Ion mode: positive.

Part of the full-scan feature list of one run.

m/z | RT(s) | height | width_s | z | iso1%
245.878 | 617 | 1.6e1 | 6 | - | -
101.102 | 617 | 6.1e0 | 10 | - | -
178.989 | 618 | 1.4e1 | 31 | - | -
103.958 | 618 | 1.0e1 | 8 | - | -
159.970 | 618 | 1.0e1 | 9 | - | -
287.855 | 618 | 8.1e0 | 12 | - | -
109.514 | 618 | 6.8e0 | 11 | - | -
295.890 | 619 | 1.2e1 | 8 | - | -
252.860 | 619 | 1.1e1 | 8 | - | -
135.973 | 620 | 1.6e1 | 21 | - | -
112.963 | 620 | 1.6e1 | 6 | - | -
118.963 | 620 | 6.1e0 | 8 | - | -
119.955 | 621 | 1.0e1 | 5 | - | -
124.961 | 622 | 1.2e1 | 20 | - | -
112.514 | 622 | 5.1e0 | 14 | - | -
281.052 | 623 | 1.0e1 | 17 | - | -
183.922 | 623 | 8.1e0 | 15 | - | -
127.972 | 623 | 6.1e0 | 7 | - | -
102.011 | 624 | 1.0e1 | 12 | - | -
103.964 | 624 | 7.9e0 | 5 | - | -
195.923 | 624 | 6.1e0 | 6 | - | -
112.961 | 625 | 1.5e1 | 6 | - | -
306.900 | 625 | 1.1e1 | 7 | - | -
101.365 | 625 | 4.2e0 | 9 | - | -
147.953 | 626 | 1.3e1 | 7 | - | -
250.873 | 627 | 1.1e1 | 8 | - | -
153.124 | 627 | 8.1e0 | 5 | - | -
114.952 | 627 | 6.5e0 | 8 | - | -
144.961 | 630 | 7.1e0 | 5 | - | -
102.094 | 630 | 6.1e0 | 6 | - | -
184.924 | 631 | 1.8e1 | 14 | - | -
130.965 | 631 | 7.9e0 | 9 | - | -
108.961 | 632 | 1.5e1 | 26 | - | -
298.085 | 632 | 4.1e0 | 8 | - | -
103.963 | 633 | 8.1e0 | 20 | - | -
109.511 | 633 | 5.1e0 | 20 | - | -
354.284 | 634 | 2.0e1 | 11 | - | -
114.961 | 634 | 1.9e1 | 28 | - | -
189.925 | 634 | 1.4e1 | 13 | - | -
266.893 | 634 | 6.1e0 | 10 | - | -
